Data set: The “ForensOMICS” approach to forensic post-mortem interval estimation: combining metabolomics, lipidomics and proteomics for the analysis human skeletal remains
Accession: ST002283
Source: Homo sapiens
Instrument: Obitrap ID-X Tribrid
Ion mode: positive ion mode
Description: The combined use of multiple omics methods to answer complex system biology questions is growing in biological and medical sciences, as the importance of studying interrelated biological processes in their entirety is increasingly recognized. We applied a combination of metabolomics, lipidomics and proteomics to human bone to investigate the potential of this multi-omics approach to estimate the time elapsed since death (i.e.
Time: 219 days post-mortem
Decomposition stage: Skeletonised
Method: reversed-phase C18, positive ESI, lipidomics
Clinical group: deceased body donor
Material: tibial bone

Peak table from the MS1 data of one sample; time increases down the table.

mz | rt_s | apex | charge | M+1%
973.8716 | 577 | 2.2e5 | 1 | 71
910.1260 | 577 | 2.2e5 | - | -
912.7099 | 577 | 2.0e5 | - | -
630.4779 | 577 | 1.9e5 | - | -
575.4147 | 577 | 1.9e5 | - | -
729.6357 | 577 | 1.9e5 | - | -
932.1398 | 577 | 1.8e5 | - | -
692.6183 | 578 | 6.6e5 | 1 | 54
784.6679 | 578 | 3.7e5 | 1 | 70
620.6003 | 578 | 2.5e5 | - | -
715.6943 | 578 | 2.1e5 | - | -
590.5889 | 579 | 3.3e5 | 1 | 34
743.5659 | 579 | 2.5e5 | - | -
602.5886 | 580 | 2.7e5 | - | -
837.6838 | 580 | 2.7e5 | 1 | 68
549.5091 | 580 | 2.2e5 | - | -
627.4384 | 580 | 2.1e5 | - | -
656.4566 | 580 | 2.1e5 | - | -
547.5082 | 580 | 2.1e5 | - | -
830.6659 | 580 | 3.2e5 | 1 | 81
427.3798 | 580 | 1.8e5 | - | -
725.5536 | 581 | 7.0e5 | 1 | 49
850.6760 | 581 | 4.1e5 | 1 | 69
753.5840 | 581 | 2.2e5 | - | -
749.6087 | 581 | 1.9e5 | - | -
596.5994 | 581 | 9.9e5 | 1 | 45
810.6836 | 581 | 4.6e5 | 1 | 66
772.2758 | 582 | 3.5e5 | - | -
774.2746 | 582 | 2.8e5 | - | -
773.2768 | 582 | 2.8e5 | - | -
1189.3768 | 582 | 2.6e5 | - | -
642.4467 | 583 | 2.1e5 | - | -
560.5204 | 583 | 2.1e5 | - | -
1188.3756 | 583 | 1.9e5 | - | -
814.5784 | 584 | 7.1e5 | - | -
864.6881 | 584 | 3.4e5 | 1 | 64
836.6578 | 584 | 2.8e5 | - | -
1190.3755 | 584 | 2.4e5 | 1 | 104
796.6672 | 584 | 1.9e5 | - | -
832.6377 | 584 | 4.9e5 | 1 | 45
